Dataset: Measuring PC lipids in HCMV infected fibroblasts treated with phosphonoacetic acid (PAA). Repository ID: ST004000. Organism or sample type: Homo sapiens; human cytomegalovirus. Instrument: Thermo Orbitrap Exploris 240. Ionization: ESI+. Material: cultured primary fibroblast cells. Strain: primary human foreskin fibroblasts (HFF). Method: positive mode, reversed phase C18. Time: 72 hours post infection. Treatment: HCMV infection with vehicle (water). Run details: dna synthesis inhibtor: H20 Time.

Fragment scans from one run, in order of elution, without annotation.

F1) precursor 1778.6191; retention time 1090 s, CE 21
  162.3900:889
  197.7462:787
  223.2584:841
  296.7941:870
  465.6693:874
  870.9433:1000

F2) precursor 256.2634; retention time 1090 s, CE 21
  194.0094:52
  256.2633:1000

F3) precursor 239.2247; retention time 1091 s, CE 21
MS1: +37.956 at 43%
  89.0599:72
  102.1277:1000

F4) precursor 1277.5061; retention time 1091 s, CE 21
  138.0406:1000
  298.3710:912
  379.2847:824
  400.4165:812
  468.4478:959

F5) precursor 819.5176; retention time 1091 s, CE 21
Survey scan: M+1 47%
  86.9441:362
  142.1725:417
  156.1749:1000
  287.0254:375
  379.8672:417
  520.5669:390
  634.8032:428

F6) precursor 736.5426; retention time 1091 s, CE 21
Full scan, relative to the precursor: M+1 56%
  102.1279:35
  411.7799:26
  495.2667:43
  551.3278:78
  603.6730:31
  607.3930:110
  633.5567:31
  663.4550:130
  736.5425:1000

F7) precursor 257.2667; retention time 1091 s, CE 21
  52.9606:8
  118.8342:9
  119.8770:8
  155.8572:9
  155.9062:10
  194.0102:9
  195.0127:18
  196.0052:14
  196.8165:9
  257.2668:1000

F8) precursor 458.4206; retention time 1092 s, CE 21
  53.4820:638
  55.8237:683
  59.3349:681
  59.7342:595
  79.2055:651
  88.1121:1000
  125.4661:675
  260.4813:774
  275.9115:891
  301.7248:764

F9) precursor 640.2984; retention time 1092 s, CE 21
  73.9613:129
  79.9503:143
  102.1277:1000
  102.9155:135
  103.1308:167
  196.9676:140
  211.0133:130
  538.5399:189
  580.6943:162

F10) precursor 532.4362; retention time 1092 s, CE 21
  91.9011:815
  103.0436:752
  118.8818:874
  142.1220:873
  143.1257:1000
  211.0390:810
  215.0751:936
  237.2233:812

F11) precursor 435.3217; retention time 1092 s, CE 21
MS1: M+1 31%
  62.9498:208
  64.0541:190
  97.0830:232
  98.9841:203
  107.8780:214
  135.1653:248
  157.9031:238
  158.9420:201
  272.9294:215
  325.8612:207
  380.0004:200
  396.2033:216
  435.3264:1000

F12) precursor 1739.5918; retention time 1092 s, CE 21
  229.0465:916
  250.8415:887
  494.7303:837
  504.3417:1000
  823.4764:892
  1050.0613:996
  1164.6100:828
  1292.4882:904

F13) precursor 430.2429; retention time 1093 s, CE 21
  53.0512:99
  60.0809:278
  91.8682:86
  98.9842:124
  125.0476:89
  127.8561:85
  141.1813:87
  156.2027:84
  158.9640:1000
  235.2006:84
  360.0315:101
  430.2432:958

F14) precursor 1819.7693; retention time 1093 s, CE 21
  153.8253:422
  192.5442:441
  196.4193:441
  297.0893:439
  427.1607:506
  513.6722:574
  1271.3389:1000
  1516.2911:524
  1552.5367:543
  1765.1509:489

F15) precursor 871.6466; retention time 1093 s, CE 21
  209.2013:1000
  254.2387:105
  320.9749:129
  382.3133:112
  582.7181:124
  603.4745:116
  871.6467:180

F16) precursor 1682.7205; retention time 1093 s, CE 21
  230.1213:882
  330.5746:1000
  477.7143:843
  886.5697:856
  1152.3453:938
  1534.8151:938

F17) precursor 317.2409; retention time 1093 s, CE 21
  82.9554:88
  102.1276:1000
  176.9917:83
  259.2332:94

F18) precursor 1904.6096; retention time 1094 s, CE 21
  160.3018:743
  170.8581:719
  197.8369:763
  383.0011:907
  516.8441:778
  625.4589:848
  921.8187:766
  1070.1970:958
  1092.3169:949
  1770.8706:956
  1843.6215:1000

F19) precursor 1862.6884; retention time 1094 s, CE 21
  157.1193:893
  163.8618:896
  172.0306:907
  265.6840:849
  657.1235:1000
  716.4080:892
  859.7590:907
  900.3073:973
  933.3511:870
  1504.4320:997

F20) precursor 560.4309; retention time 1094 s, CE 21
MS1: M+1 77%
  83.0420:451
  170.1539:1000
  211.0371:466
  225.1357:468
  355.7971:456
  423.8810:528

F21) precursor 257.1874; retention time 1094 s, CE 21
  50.9357:8
  122.9514:9
  125.1070:11
  147.1388:9
  194.0090:11
  195.0129:20
  257.1875:1000

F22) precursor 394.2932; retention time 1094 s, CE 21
  85.0520:213
  117.1082:216
  150.0272:409
  209.1171:1000

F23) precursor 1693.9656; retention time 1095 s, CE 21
  194.5450:790
  203.9852:796
  233.2669:912
  247.6047:762
  259.5529:802
  348.7634:737
  821.8507:996
  1405.8624:908
  1463.5276:1000

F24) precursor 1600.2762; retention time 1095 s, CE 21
  153.7634:789
  173.9745:812
  179.2911:912
  264.8148:746
  386.0207:744
  387.0002:1000
  406.5267:950
  625.0508:948
  703.0469:891

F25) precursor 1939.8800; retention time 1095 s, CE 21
  240.9627:663
  260.0158:782
  345.1731:713
  520.7324:751
  529.2955:731
  561.9647:734
  963.4174:1000
  973.2554:775
  1149.3684:750
  1352.3815:757
  1777.8976:773
  1933.5796:795

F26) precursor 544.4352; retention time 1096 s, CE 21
  103.9258:1000
  307.2760:830
  455.0479:854

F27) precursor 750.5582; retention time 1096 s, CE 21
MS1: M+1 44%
  88.1120:1000
  89.1154:10
  607.3915:12
  663.4530:11
  750.5582:568

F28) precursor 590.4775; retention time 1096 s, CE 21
  74.9799:119
  100.0347:96
  102.1276:1000
  254.9521:113
  277.7832:119
  290.0703:115
  451.8660:114
  503.9148:126
  566.8114:101
  588.4424:110

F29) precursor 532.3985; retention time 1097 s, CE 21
  69.0908:181
  103.0845:185
  124.0324:209
  134.8606:197
  136.9311:198
  142.1225:1000
  520.2759:204

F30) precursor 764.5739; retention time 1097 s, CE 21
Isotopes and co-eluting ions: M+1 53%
  102.1277:1000
  607.3904:11
  663.4518:15
  764.5739:389

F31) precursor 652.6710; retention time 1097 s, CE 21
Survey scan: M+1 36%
  88.1120:1000
  123.9069:64
  126.0732:64
  156.9663:67
  220.1543:65
  395.9005:64
  652.6704:475

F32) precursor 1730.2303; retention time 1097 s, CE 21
  206.9022:960
  437.8687:1000
  469.9559:901

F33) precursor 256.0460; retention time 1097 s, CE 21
  88.0758:77
  125.1073:117
  194.0094:614
  256.0462:1000

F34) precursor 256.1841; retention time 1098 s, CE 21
  125.1072:6
  194.0091:43
  256.1840:1000

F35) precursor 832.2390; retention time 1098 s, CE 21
  119.9175:75
  149.0449:92
  221.0844:135
  239.0950:94
  281.0507:148
  299.0616:180
  355.0699:624
  390.9173:73
  415.0366:121
  424.4229:69
  429.0873:105
  588.8128:67
  735.1769:69
  832.2383:1000

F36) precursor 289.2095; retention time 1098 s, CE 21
  88.1120:1000
  104.0812:121
  188.9136:108
  212.8081:124
  231.8441:116
  272.8722:123

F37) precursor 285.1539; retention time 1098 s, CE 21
  116.9662:349
  159.0133:459
  178.8902:118
  199.0452:112
  201.0600:327
  241.0913:380
  243.1071:500
  285.1535:1000

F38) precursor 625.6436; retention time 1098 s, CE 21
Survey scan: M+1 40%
  88.1122:1000
  116.1064:172
  152.9150:151
  492.1307:184
  513.2565:337
  569.3214:206
  625.6385:511

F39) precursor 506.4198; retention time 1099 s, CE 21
  102.1275:734
  103.8941:538
  105.9642:548
  106.1064:502
  116.1071:1000
  151.8243:523
  196.0117:528
  214.0765:515
  423.6811:592

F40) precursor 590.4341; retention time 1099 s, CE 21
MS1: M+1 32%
  102.1277:1000
  131.1263:121
  493.2185:133
  590.4297:276
